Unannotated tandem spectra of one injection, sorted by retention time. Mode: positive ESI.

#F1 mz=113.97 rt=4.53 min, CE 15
          m/z Intensity (%)
       100.85           100

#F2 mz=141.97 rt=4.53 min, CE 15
          m/z Intensity (%)
        84.97           100

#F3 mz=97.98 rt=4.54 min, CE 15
          m/z Intensity (%)
        51.08            19
        51.91            21
        52.80            21
        57.78            44
        60.70            66
        61.67            44
        66.17            31
        69.57            23
        76.05            30
        76.46            22
        76.94           100
        79.20            16
        82.12            78
        82.73            30
        85.36            51
        86.28            22
        94.79            38

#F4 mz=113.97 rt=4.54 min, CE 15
          m/z Intensity (%)
        50.87           100

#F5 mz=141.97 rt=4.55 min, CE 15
          m/z Intensity (%)
        84.97            43
       123.87           100

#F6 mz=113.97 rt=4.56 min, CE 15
          m/z Intensity (%)
        91.06           100

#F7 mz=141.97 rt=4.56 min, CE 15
          m/z Intensity (%)
        98.97           100

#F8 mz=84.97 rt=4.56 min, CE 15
          m/z Intensity (%)
        50.06           100

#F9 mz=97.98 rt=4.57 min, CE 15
          m/z Intensity (%)
        56.77            25
        57.66            75
        68.56            84
        68.90            51
        70.86            34
        77.49            56
        79.59           100
        79.98            80
        91.34            57

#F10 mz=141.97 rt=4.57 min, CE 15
          m/z Intensity (%)
        60.89            73
        60.99            54
        79.00            20
        95.83           100
       102.07            22
       104.46            38
       108.72            50
       118.27            28
       137.45            58

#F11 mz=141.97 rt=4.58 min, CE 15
          m/z Intensity (%)
        66.82            40
        97.98            34
       102.02            37
       104.02            49
       128.07           100

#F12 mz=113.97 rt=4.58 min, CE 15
          m/z Intensity (%)
        57.59            33
        79.78           100

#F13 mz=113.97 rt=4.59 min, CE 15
          m/z Intensity (%)
        53.07            24
        55.96            34
        58.78            13
        59.96           100
        62.29            13
        63.26            26
        64.37            35
        67.63            26
        72.74            35
        73.09            20
        80.44            14
        81.05            26
        87.31            16
        88.09            40
        90.11            34
        91.06             9
        91.38            20
        92.76            15
        93.01             8
        96.48            26
        99.07            27
       103.22            13
       105.17            23
       105.25            17
       106.63            15
       107.88            39
       114.29            25

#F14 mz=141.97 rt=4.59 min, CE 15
          m/z Intensity (%)
       102.02           100
       114.90            36
       127.71            16

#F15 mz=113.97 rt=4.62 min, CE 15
          m/z Intensity (%)
        79.71           100

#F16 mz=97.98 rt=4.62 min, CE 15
          m/z Intensity (%)
        50.91           100

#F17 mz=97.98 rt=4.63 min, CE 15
          m/z Intensity (%)
        51.60            12
        56.44            43
        56.61            20
        60.05            22
        60.60            21
        66.37            16
        72.77            24
        78.76            45
        79.15            19
        85.00            28
        87.80            53
        90.79            15
        98.01            43
        98.05           100

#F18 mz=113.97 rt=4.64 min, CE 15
          m/z Intensity (%)
        64.43            27
        70.04            23
        70.37            27
        72.94            17
        85.43           100
        86.74            19
        95.22            39
       111.75            33

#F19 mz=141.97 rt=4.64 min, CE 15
          m/z Intensity (%)
        76.46           100
        97.98            95
       100.96            59

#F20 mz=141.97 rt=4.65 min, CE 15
          m/z Intensity (%)
       102.02           100

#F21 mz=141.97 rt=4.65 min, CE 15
          m/z Intensity (%)
        50.56            39
        51.17            65
        57.17            55
        58.99            35
        60.99            51
        61.14            34
        64.75            23
        75.06            77
        76.75            46
        79.61            51
        79.97            40
        80.50            34
        83.43            49
        84.82            39
        85.47            44
        92.56            22
        97.98            23
       101.87            33
       102.09            39
       104.02            50
       106.55            33
       116.19           100
       128.38            67
       135.63            56

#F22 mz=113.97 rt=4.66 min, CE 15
          m/z Intensity (%)
       114.15           100

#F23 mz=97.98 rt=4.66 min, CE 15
          m/z Intensity (%)
        75.42           100

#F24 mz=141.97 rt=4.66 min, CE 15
          m/z Intensity (%)
       110.80           100

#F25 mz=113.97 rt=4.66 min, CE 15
          m/z Intensity (%)
        72.94           100

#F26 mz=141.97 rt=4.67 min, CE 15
          m/z Intensity (%)
        50.94            29
        53.09            26
        61.58           100
        71.93            69
        73.23            48
        73.43            34
        75.71            67
        76.25            34
        80.04            17
        82.44            48
        83.46            42
        83.57            55
        85.10            20
        86.47            45
        88.04            65
        92.09            24
        96.02            23
       113.33            32
       119.33           100
       120.61            50
       125.69            41
       127.30            85
       128.92            20
       130.79            37
       133.92            61

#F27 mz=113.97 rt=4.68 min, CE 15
          m/z Intensity (%)
        54.23            29
        66.52           100
        81.91            42

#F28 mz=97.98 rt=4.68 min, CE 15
          m/z Intensity (%)
        81.10           100

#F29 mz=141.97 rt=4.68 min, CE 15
          m/z Intensity (%)
        60.99            64
       142.14           100

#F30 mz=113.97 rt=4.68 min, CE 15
          m/z Intensity (%)
        58.82           100

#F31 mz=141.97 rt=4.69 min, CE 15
          m/z Intensity (%)
        53.37            18
        54.10            14
        54.26            23
        56.23            73
        57.24            33
        58.24            27
        60.99            17
        65.65            16
        66.59            44
        67.79            74
        72.44            32
        81.73            33
        94.55            15
        99.00            13
       108.61            49
       116.07            41
       121.86           100
       128.48            16
       128.82            43
       133.04            49
       134.49            13
       139.83            31

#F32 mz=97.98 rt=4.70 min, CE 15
          m/z Intensity (%)
        61.43           100
        81.28            52
        86.08            21

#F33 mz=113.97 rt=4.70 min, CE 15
          m/z Intensity (%)
        72.94           100
        92.50            65

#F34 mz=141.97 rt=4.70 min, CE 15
          m/z Intensity (%)
        84.96            93
       124.03           100

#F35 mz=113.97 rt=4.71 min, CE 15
          m/z Intensity (%)
        57.53            25
        64.75            45
        73.01            61
        74.45            46
        76.38            17
        81.64            14
        83.02            16
        84.69            12
        93.62            60
       113.97           100

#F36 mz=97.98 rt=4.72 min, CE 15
          m/z Intensity (%)
        69.59            55
        71.52            90
        81.46           100

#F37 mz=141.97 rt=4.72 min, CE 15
          m/z Intensity (%)
        52.32            17
        60.99           100
        62.99            75
        81.63            36
        81.66            48
        88.04            51
       114.26            17
       128.06            33

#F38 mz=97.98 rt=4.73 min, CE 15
          m/z Intensity (%)
        56.89           100
        62.22            57

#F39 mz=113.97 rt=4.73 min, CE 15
          m/z Intensity (%)
        50.78           100
        52.18            37
        57.30            29
        59.01            82
        59.67            80
        66.32            40
        66.48            25
        67.56            25
        78.23            58
        84.93            40
        85.41            34
        88.43            58
        89.23            58
        99.09            37
       108.64            31
       109.95            72
       109.97            62

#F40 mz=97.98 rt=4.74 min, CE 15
          m/z Intensity (%)
        81.70           100

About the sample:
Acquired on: Waters SYNAPT G2-S
